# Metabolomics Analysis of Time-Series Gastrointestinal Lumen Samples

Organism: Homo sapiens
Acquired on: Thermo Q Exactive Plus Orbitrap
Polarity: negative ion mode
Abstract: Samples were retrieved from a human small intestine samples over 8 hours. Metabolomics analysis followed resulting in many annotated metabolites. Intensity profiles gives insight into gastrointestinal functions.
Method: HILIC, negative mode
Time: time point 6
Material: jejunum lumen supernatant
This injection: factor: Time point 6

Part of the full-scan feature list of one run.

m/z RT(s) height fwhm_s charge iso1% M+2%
82.953 451 1.2e5 1 - - -
215.089 451 7.3e4 3 - - -
95.012 451 7.2e4 2 - - -
143.033 452 6.1e5 2 - - -
155.008 452 1.4e5 2 - - -
215.041 452 9.1e4 4 - - -
111.018 452 8.1e4 3 - - -
101.023 452 5.7e5 3 - - -
201.039 453 5.6e5 2 1 9 -
336.156 453 4.8e5 3 1 13 -
328.106 453 7.3e4 3 - - -
189.039 454 4.6e5 12 - - -
160.060 454 2.1e5 2 1 5 -
102.955 454 1.7e5 2 - - -
264.072 454 1.6e5 16 - - -
156.092 454 1.4e5 3 - - -
82.953 454 1.3e5 12 - - -
133.049 454 1.2e5 17 - - -
283.066 454 7.8e4 3 - - -
111.007 454 7.5e4 5 - - -
61.987 454 3.2e5 8 - - -
132.866 454 2.8e5 2 - - -
242.051 454 1.7e5 16 - - -
84.007 454 9.2e4 13 - - -
102.955 455 1.5e5 12 - - -
125.023 455 1.3e5 4 - - -
73.028 455 9.1e4 4 - - -
329.063 456 1.3e5 3 1 14 34
339.092 457 1.8e5 3 1 10 -
293.087 457 3.4e5 3 1 14 -
179.045 457 9.5e4 4 - - -
154.997 457 9.3e4 14 - - -
179.009 457 9.2e4 3 - - -
123.900 457 8.9e4 40 - - -
125.023 458 2.2e5 4 - - -
231.097 458 6.2e5 2 1 10 -
269.087 458 2.8e5 16 - - -
261.061 458 9.4e4 3 - - -
187.071 458 7.5e4 3 - - -
115.919 459 1.5e5 8 - - -
144.922 460 1.4e5 5 - - -
367.104 460 5.1e5 11 1 15 -
95.012 460 3.6e5 4 1 5 -
125.023 460 2.7e5 4 - - -
61.987 460 2.4e5 4 - - -
233.029 460 2.2e5 3 - - -
83.012 460 1.2e5 12 - - -
383.064 460 9.5e4 7 - - -
215.019 460 8.8e4 8 - - -
215.090 460 7.1e4 7 - - -
100.932 461 5.4e5 14 - - -
73.028 461 1.5e5 10 - - -
366.108 461 1.2e5 9 - - -
97.028 461 1.0e5 10 - - -
115.038 461 9.5e4 12 - - -
84.008 461 7.7e4 6 - - -
401.074 461 7.6e4 7 - - -
269.059 462 1.1e5 2 - - -
75.007 462 4.1e5 7 - - -
101.932 462 7.7e4 35 - - -
179.045 463 1.2e5 3 - - -
179.046 463 1.1e5 5 - - -
179.009 463 1.1e5 6 - - -
75.007 464 3.7e5 2 - - -
61.987 464 2.0e5 2 - - -
179.097 464 1.3e5 4 - - -
95.012 464 2.6e5 1 - - -
179.064 464 1.1e5 4 - - -
75.007 464 4.0e5 1 - - -
174.955 465 7.9e4 19 - - -
95.012 465 2.4e5 2 - - -
132.866 465 1.7e5 2 - - -
61.987 465 2.0e5 3 - - -
255.071 465 1.7e5 6 - - -
381.187 465 8.0e4 2 - - -
201.123 466 8.9e4 2 - - -
259.045 466 7.6e4 2 - - -
217.047 466 1.8e5 2 - - -
116.024 466 1.2e5 81 - - -
91.002 467 6.2e5 4 - - -
112.979 470 3.1e5 2 - - -
71.012 471 3.2e5 2 - - -
181.116 471 4.9e5 2 - - -
84.989 471 1.1e5 4 - - -
520.908 472 5.7e5 11 1 12 -
656.884 472 3.0e5 8 - - -
128.034 472 1.8e5 9 - - -
860.845 472 7.5e4 2 - - -
588.896 473 4.9e5 8 - - -
724.871 473 2.5e5 8 - - -
792.858 473 1.4e5 7 - - -
187.107 473 8.1e4 5 - - -
229.080 474 1.4e5 6 - - -
217.118 474 1.0e5 3 - - -
133.065 474 9.7e4 7 - - -
173.044 474 1.8e5 6 - - -
85.028 474 1.3e5 5 - - -
192.108 475 1.2e5 6 - - -
112.990 475 7.7e4 4 - - -
163.060 475 4.2e5 7 - - -
124.120 475 3.7e5 5 - - -
112.989 475 2.2e5 3 - - -
131.033 475 1.4e5 4 - - -
758.864 475 8.9e4 1 - - -
180.401 475 8.7e4 3 - - -
306.200 476 1.9e5 4 - - -
112.961 476 1.7e5 2 - - -
299.097 476 8.8e4 3 - - -
113.023 476 3.0e5 2 - - -
75.007 477 2.2e5 4 - - -
100.932 478 1.9e5 1 - - -
257.077 478 8.6e4 2 - - -
71.012 478 2.2e5 10 - - -
259.129 478 7.1e4 3 - - -
85.028 479 2.6e5 5 - - -
132.866 479 1.6e5 1 - - -
115.919 479 1.5e5 1 - - -
259.006 479 1.5e5 6 - - -
102.955 479 1.4e5 1 - - -
61.987 479 8.6e4 2 - - -
439.108 480 1.1e5 8 - - -
65.013 480 9.3e4 7 - - -
116.927 480 2.1e5 3 - - -
129.018 480 1.9e5 3 - - -
100.932 481 3.8e5 4 - - -
102.955 481 1.6e5 3 - - -
337.077 481 5.8e5 2 1 14 3
245.042 481 2.7e5 3 1 8 29
209.065 481 1.5e5 4 1 8 -
144.922 481 1.1e5 27 - - -
85.028 482 3.9e5 3 - - -
217.118 482 3.1e5 3 1 13 -
243.061 482 3.1e5 2 1 13 -
259.129 482 1.4e5 2 1 12 -
100.932 483 3.5e5 2 - - -
116.927 483 2.7e5 5 - - -
215.066 483 2.5e5 2 1 9 -
219.044 483 4.2e5 17 1 6 -
87.007 483 2.1e5 5 - - -
185.092 483 1.6e5 2 1 8 -
211.081 483 1.5e5 3 - - -
142.997 483 9.5e4 5 - - -
111.007 484 7.9e4 3 - - -
147.028 485 6.3e5 6 - - -
85.028 485 4.2e5 4 - - -
398.952 485 7.5e4 2 - - -
111.007 485 3.9e5 2 1 5 -
116.927 485 3.3e5 4 - - -
129.018 485 3.1e5 7 - - -
262.978 485 3.0e5 2 1 7 -
194.990 485 1.9e5 2 - - -
330.965 485 1.6e5 2 1 9 -
133.013 485 1.4e5 5 1 4 -
154.997 485 1.1e5 2 - - -
240.996 485 9.2e4 2 - - -
390.988 485 8.4e4 1 - - -
412.970 485 7.9e4 2 - - -
369.006 485 7.9e4 2 - - -
243.050 485 1.7e5 2 1 12 -
100.932 486 3.3e5 7 - - -
303.094 486 1.6e5 2 - - -
132.866 487 2.9e5 9 - - -
171.040 487 2.0e5 3 - - -
274.140 487 1.3e5 2 1 11 -
258.145 487 1.2e5 2 1 15 -
259.129 487 1.1e5 2 1 13 -
316.150 487 9.9e4 2 1 15 -
111.007 487 8.0e4 4 - - -
217.118 487 3.2e5 5 1 11 -
85.028 487 3.0e5 1 - - -
256.093 487 1.0e5 2 1 15 -
579.190 487 8.5e4 2 1 25 -
295.066 488 5.1e5 4 1 12 2
101.023 488 2.2e5 1 - - -
363.054 488 1.1e5 3 1 14 -
65.013 488 1.5e5 33 - - -
190.927 488 9.1e4 12 - - -
146.937 488 7.2e4 10 - - -
85.028 490 3.1e5 2 - - -
318.166 490 2.5e5 3 1 14 -
288.156 490 1.3e5 3 1 11 -
144.029 490 2.2e5 2 - - -
116.927 491 2.8e5 4 - - -
135.028 492 7.3e4 5 - - -
91.058 492 6.3e5 2 1 4 -
201.067 492 4.2e5 3 1 8 -
133.079 492 3.0e5 2 - - -
88.039 492 2.8e5 3 - - -
198.048 492 1.8e5 3 - - -
130.061 492 1.2e5 3 - - -
244.129 492 3.4e5 3 1 11 -
119.033 492 2.6e5 3 - - -
111.007 492 1.9e5 3 - - -
61.987 492 1.8e5 13 - - -
269.055 492 8.6e4 3 - - -
337.042 492 7.1e4 3 - - -
116.927 493 4.5e5 2 - - -
261.061 493 3.9e5 8 - - -
75.007 493 2.0e5 4 - - -
346.161 493 1.7e5 3 1 21 -
